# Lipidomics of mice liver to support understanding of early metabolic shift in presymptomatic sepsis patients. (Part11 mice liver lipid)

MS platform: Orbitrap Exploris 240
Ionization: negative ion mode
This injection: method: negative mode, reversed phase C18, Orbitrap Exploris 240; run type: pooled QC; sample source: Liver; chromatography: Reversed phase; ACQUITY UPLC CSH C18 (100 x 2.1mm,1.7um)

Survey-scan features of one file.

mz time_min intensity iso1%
524.111 2.34 1.8e6 41
544.038 2.34 1.7e6 48
589.976 2.34 1.6e6 46
596.009 2.35 4.6e6 43
389.076 2.35 4.1e6 28
203.087 2.35 2.9e6 -
606.038 2.35 2.2e6 36
811.319 2.36 2.5e6 57
671.099 2.40 3.9e6 68
717.105 2.40 2.3e6 57
623.090 2.42 7.1e6 46
651.103 2.43 4.7e6 52
651.104 2.79 2.2e6 53
206.973 2.80 2.2e6 -
725.122 2.89 3.2e7 61
744.047 2.89 3.4e6 46
1272.226 2.89 3.1e6 127
734.018 2.89 2.9e6 50
729.119 2.89 2.6e6 -
1310.201 2.89 2.5e6 59
202.079 2.91 7.5e6 11
298.047 2.91 3.4e6 -
1289.277 2.91 3.2e6 128
299.043 2.91 2.5e6 21
754.076 2.91 2.0e6 67
224.027 2.91 2.0e6 -
203.087 2.91 1.9e6 -
225.025 2.91 1.8e6 -
313.078 2.92 1.8e8 24
655.159 2.92 9.0e7 58
239.060 2.92 3.1e7 -
297.047 2.92 1.7e7 -
223.028 2.92 1.5e7 -
387.097 2.92 1.4e7 34
645.130 2.92 8.4e6 59
240.058 2.92 3.7e6 13
241.056 2.92 3.2e6 -
681.156 2.92 2.7e6 -
682.157 2.92 2.3e6 46
635.150 2.92 1.8e6 38
304.914 2.94 1.7e6 -
728.121 2.95 5.9e6 -
595.101 3.00 5.8e6 56
223.028 3.12 3.0e6 -
595.101 3.12 2.8e6 55
239.060 3.12 2.2e6 -
745.118 3.12 2.1e6 69
473.270 3.13 3.4e6 25
723.595 3.14 5.3e6 45
581.140 3.16 8.7e6 51
671.099 3.16 1.8e6 66
641.107 3.17 7.3e6 57
373.045 3.17 2.0e6 29
206.973 3.18 2.1e6 -
665.137 3.21 3.5e6 48
725.123 3.22 4.7e6 63
681.096 3.22 3.5e6 58
521.082 3.24 1.5e7 47
581.140 3.24 9.1e6 49
611.133 3.24 5.7e6 55
647.109 3.24 4.2e6 56
657.137 3.24 1.9e6 -
445.084 3.26 1.3e8 41
651.103 3.26 3.6e7 53
535.135 3.26 1.4e7 46
571.111 3.26 1.1e7 52
202.079 3.26 3.7e6 9
449.078 3.26 2.7e6 27
670.028 3.27 5.5e6 50
659.999 3.27 2.9e6 52
680.057 3.27 1.8e6 60
621.111 3.41 1.6e6 51
521.082 3.44 1.4e7 48
725.124 3.44 7.8e6 63
611.133 3.44 3.9e6 59
647.108 3.44 2.3e6 61
735.994 3.44 1.6e6 52
727.099 3.45 1.0e7 57
746.024 3.45 1.9e6 65
681.078 3.56 2.1e6 50
800.142 3.71 1.5e7 79
1420.261 3.72 1.7e6 102
202.079 3.73 1.1e7 10
240.058 3.73 1.0e7 9
1438.317 3.73 4.8e6 109
755.174 3.73 4.6e6 -
865.502 3.73 2.5e6 57
810.034 3.73 2.5e6 -
729.178 3.74 2.3e8 69
313.078 3.74 1.2e8 22
239.060 3.74 7.8e7 -
387.097 3.74 5.2e7 31
223.028 3.74 2.8e7 -
719.149 3.74 1.5e7 62
297.047 3.74 9.8e6 -
241.056 3.74 8.7e6 -
756.175 3.74 4.4e6 62
224.027 3.74 4.1e6 12
225.025 3.74 3.5e6 -
1437.316 3.74 3.0e6 -
203.087 3.74 2.9e6 -
709.169 3.74 1.7e6 59
746.168 3.74 1.6e6 -
298.046 3.75 2.2e6 -
799.141 3.76 2.3e7 -
519.103 3.76 1.8e7 45
802.140 3.76 5.5e6 45
447.064 3.76 4.6e6 41
357.014 3.76 2.6e6 25
669.120 3.78 2.7e6 57
808.037 3.80 2.2e6 64
725.121 3.80 2.1e6 69
818.066 3.80 1.8e6 66
755.115 3.87 3.0e6 62
595.101 3.87 2.5e6 58
715.126 3.94 2.0e6 62
595.101 4.01 1.4e7 56
206.973 4.01 1.9e6 6
803.104 4.01 1.6e6 74
721.127 4.02 2.5e6 68
755.115 4.03 3.6e6 65
817.502 4.04 1.5e6 50
818.065 4.10 3.2e6 66
808.036 4.10 2.2e6 63
739.156 4.14 7.3e6 56
748.052 4.15 1.8e6 53
671.099 4.34 6.0e6 61
914.009 4.36 1.5e6 71
905.113 4.37 4.5e6 73
803.105 4.38 2.9e6 76
789.144 4.38 1.6e6 75
743.139 4.39 4.1e7 71
831.113 4.39 2.1e6 72
202.079 4.39 1.7e6 13
639.127 4.43 2.3e6 53
593.122 4.43 1.6e6 57
1187.251 4.43 1.5e6 108
755.096 4.44 1.4e7 57
727.101 4.44 3.0e6 60
763.992 4.44 2.2e6 58
774.021 4.44 1.5e6 62
829.134 4.63 1.8e6 71
892.084 4.69 1.6e6 -
793.168 4.74 1.6e7 71
203.087 4.74 2.4e6 -
883.056 4.74 1.6e6 -
201.071 4.74 1.6e6 -
803.196 4.75 2.7e8 73
239.060 4.75 2.0e8 -
223.028 4.75 8.2e7 -
313.078 4.75 3.6e7 24
240.059 4.75 2.7e7 8
387.097 4.75 2.3e7 34
241.056 4.75 2.2e7 -
224.027 4.75 1.1e7 6
202.079 4.75 1.0e7 14
225.025 4.75 8.3e6 -
829.193 4.75 5.1e6 77
884.053 4.75 2.6e6 55
882.055 4.75 1.7e6 -
923.141 4.75 1.5e6 61
873.159 4.76 1.9e7 80
297.047 4.76 3.8e6 25
877.158 4.77 3.0e6 34
820.186 4.77 2.8e6 -
821.187 4.77 2.4e6 55
789.144 4.91 4.1e7 74
671.099 4.91 2.9e7 60
743.139 4.91 2.6e7 70
779.116 4.91 2.7e6 64
877.114 4.91 1.6e6 79
905.113 4.92 8.2e6 67
916.007 4.92 1.8e6 68
857.131 4.92 1.5e6 -
914.009 4.92 1.5e6 70
695.130 5.14 8.4e6 55
667.135 5.14 1.6e6 55
824.544 5.25 2.4e6 52
202.079 5.26 4.8e6 11
868.003 5.27 2.9e6 78
743.139 5.28 1.3e8 71
859.104 5.28 1.6e7 75
779.115 5.28 1.4e7 69
857.131 5.28 8.8e6 71
789.144 5.28 3.9e6 74
802.121 5.28 1.9e6 77
831.112 5.28 1.5e6 74
811.127 5.28 1.5e6 57
806.134 5.29 8.3e6 73
870.001 5.29 3.4e6 58
878.032 5.30 4.5e6 69
806.497 5.32 1.9e6 51
848.544 5.33 1.8e6 61
1009.127 5.39 1.6e6 80
893.155 5.40 6.8e6 90
803.105 5.40 1.8e6 80
813.175 5.41 8.4e6 65
857.518 5.51 7.1e6 50
743.139 5.52 2.4e7 70
878.032 5.52 3.2e6 75
857.132 5.52 3.1e6 66
806.135 5.52 2.4e6 68
202.079 5.52 1.6e6 13
859.106 5.53 1.2e7 73
779.115 5.53 3.7e6 66
870.001 5.54 1.8e6 68
868.003 5.54 1.5e6 70
1009.127 5.64 3.3e6 79
893.155 5.65 8.5e6 84
874.560 5.65 5.0e6 60
1007.148 5.65 2.4e6 89
883.534 5.67 4.2e6 52
206.973 5.67 2.9e6 -
760.492 5.69 2.6e6 48
833.518 5.69 2.1e6 48
824.544 5.72 2.1e6 47
789.144 5.72 1.6e6 64
829.115 5.73 2.8e6 66
863.163 5.74 1.9e6 75
893.156 5.81 1.1e7 84
1009.124 5.81 6.0e6 83
803.105 5.81 3.9e6 75
1007.148 5.81 1.8e6 95
956.151 5.81 1.5e6 82
929.132 5.82 1.8e6 89
769.148 5.86 3.5e6 61
859.534 5.88 1.5e6 47
857.132 5.93 8.9e6 68
789.144 5.95 2.6e7 71
743.139 5.95 2.4e7 73
859.105 5.95 1.5e7 69
779.116 5.95 8.3e6 69
800.544 5.95 7.8e6 46
806.135 5.95 3.0e6 68
878.033 5.95 2.3e6 78
868.003 5.95 2.2e6 72
797.165 6.04 6.0e6 69
845.146 6.04 4.7e6 66
719.149 6.04 2.7e6 63
850.560 6.05 8.2e6 59
786.507 6.05 4.2e6 46
824.544 6.05 3.1e6 51
746.170 6.05 1.7e6 -
966.104 6.06 1.5e6 72
729.178 6.08 1.2e8 70
521.082 6.08 1.8e7 43
612.133 6.08 7.1e6 63
611.133 6.09 1.1e7 -
593.122 6.09 3.4e6 -
594.122 6.09 2.4e6 62
951.176 6.11 4.1e6 35
202.079 6.12 9.2e6 10
736.492 6.12 2.7e6 44
203.087 6.12 2.5e6 -
905.211 6.12 2.3e6 67
894.206 6.13 3.7e6 74
877.215 6.14 2.3e8 80
239.060 6.14 1.3e8 -
223.028 6.14 6.1e7 -
313.078 6.14 6.0e7 21
240.059 6.14 1.8e7 9
867.187 6.14 1.6e7 79
241.056 6.14 1.3e7 -
224.027 6.14 8.5e6 8
297.047 6.14 7.3e6 -
387.097 6.14 5.9e6 32
225.025 6.14 5.9e6 -
298.047 6.14 1.7e6 -
947.178 6.15 1.9e7 81
893.155 6.15 6.0e6 57
903.211 6.15 3.5e6 85
939.161 6.15 2.5e6 90
803.105 6.15 1.6e6 70
958.072 6.16 1.8e6 70
746.168 6.26 5.5e6 64
719.149 6.27 1.9e7 67
521.082 6.27 6.6e6 50
639.127 6.27 1.7e6 -
729.178 6.28 1.9e8 67
593.122 6.28 7.6e7 58
611.133 6.28 4.5e6 54
818.066 6.28 2.6e6 -
820.064 6.28 2.3e6 -
828.095 6.28 1.9e6 52
1368.353 6.28 1.7e6 123
810.035 6.28 1.5e6 -
683.172 6.29 3.8e7 60
723.145 6.29 5.1e6 41
826.560 6.30 1.5e7 51
797.165 6.30 1.2e7 68
799.140 6.30 1.2e7 65
894.547 6.30 1.6e6 73
749.166 6.30 1.5e6 44
819.067 6.31 1.7e6 -
817.157 6.32 5.5e6 75
893.155 6.34 3.2e6 83
727.108 6.34 3.0e6 65
933.125 6.35 2.0e6 75
712.492 6.37 1.6e6 46
206.973 6.39 2.2e6 -
812.033 6.47 1.6e6 50
762.507 6.48 3.9e6 47
808.037 6.48 2.9e6 78
773.069 6.48 1.7e6 61
810.035 6.50 3.2e6 60
719.149 6.51 1.9e7 61
746.168 6.51 7.2e6 68
594.074 6.51 2.8e6 -
661.109 6.51 2.7e6 49
755.175 6.51 2.6e6 69
594.060 6.51 2.4e6 -
822.063 6.51 1.9e6 -
751.159 6.51 1.6e6 53
799.139 6.52 3.0e7 70
521.082 6.52 5.0e6 52
594.097 6.52 4.9e6 56
203.087 6.52 2.4e6 -
595.072 6.52 1.9e6 -
595.058 6.52 1.7e6 -
567.089 6.52 1.6e6 -
202.079 6.53 8.2e6 14
775.066 6.53 1.7e6 59
593.122 6.54 5.0e8 56
683.172 6.54 8.8e7 64
639.127 6.54 3.1e7 62
818.066 6.54 7.1e6 71
797.165 6.55 7.9e6 70
800.544 6.55 2.9e6 49
594.171 6.55 1.9e6 -
829.095 6.59 8.7e6 77
546.189 6.60 3.9e6 35
828.095 6.62 1.3e7 -
547.322 6.62 1.5e6 32
591.329 6.63 1.6e6 30
206.973 6.68 7.3e6 5
747.565 6.71 3.4e6 43
223.028 6.72 1.6e6 -
313.078 6.72 1.5e6 22
939.161 6.73 5.2e6 82
239.060 6.73 2.1e6 -
817.157 6.75 8.1e6 74
727.107 6.75 4.1e6 70
918.547 6.75 3.9e6 58
850.560 6.76 7.2e7 52
738.507 6.76 3.7e6 48
877.214 6.76 2.3e6 78
980.517 6.79 2.3e6 50
804.105 6.80 3.9e6 74
893.155 6.81 1.3e7 86
803.105 6.81 4.3e6 -
1007.148 6.88 1.8e6 96
210.950 6.94 1.6e6 -
256.955 6.96 1.5e6 -
876.575 6.98 1.0e7 56
834.529 7.00 4.4e6 53
887.193 7.14 1.0e7 74
776.544 7.14 3.3e6 45
953.536 7.18 1.6e6 53
817.158 7.20 2.1e6 -
818.158 7.20 1.8e6 76
885.549 7.24 4.2e7 53
826.560 7.27 4.7e7 50
762.508 7.28 6.6e7 48
803.196 7.30 1.9e6 70
830.494 7.32 2.4e6 46
894.547 7.32 2.0e6 54
903.152 7.45 3.5e6 86
932.104 7.45 2.5e6 86
747.516 7.45 1.5e6 -
852.575 7.46 1.2e7 57
869.165 7.46 7.6e6 83
896.186 7.46 2.3e6 90
947.181 7.47 7.3e6 85
861.549 7.47 1.7e6 52
810.528 7.48 4.0e6 50
816.178 7.48 3.6e6 -
788.523 7.49 1.9e7 51
671.100 7.49 1.5e6 61
743.139 7.51 2.3e8 69
833.189 7.51 1.9e7 79
789.144 7.51 1.4e7 72
815.178 7.51 5.0e6 -
744.070 7.51 1.6e6 -
817.156 7.52 1.3e7 80
727.108 7.52 7.5e6 61
202.079 7.52 5.1e6 10
803.196 7.55 1.2e7 75
805.569 7.56 3.3e6 20
802.560 7.59 1.1e8 48
870.547 7.60 4.2e6 -
792.531 7.60 1.5e6 45
667.141 7.61 7.1e7 64
595.101 7.61 3.0e7 54
713.146 7.61 1.0e7 61
593.122 7.61 2.2e6 -
505.051 7.61 1.7e6 44
757.191 7.61 1.6e6 -
902.113 7.62 4.0e6 80
932.517 7.64 2.1e6 -
871.551 7.64 2.1e6 35
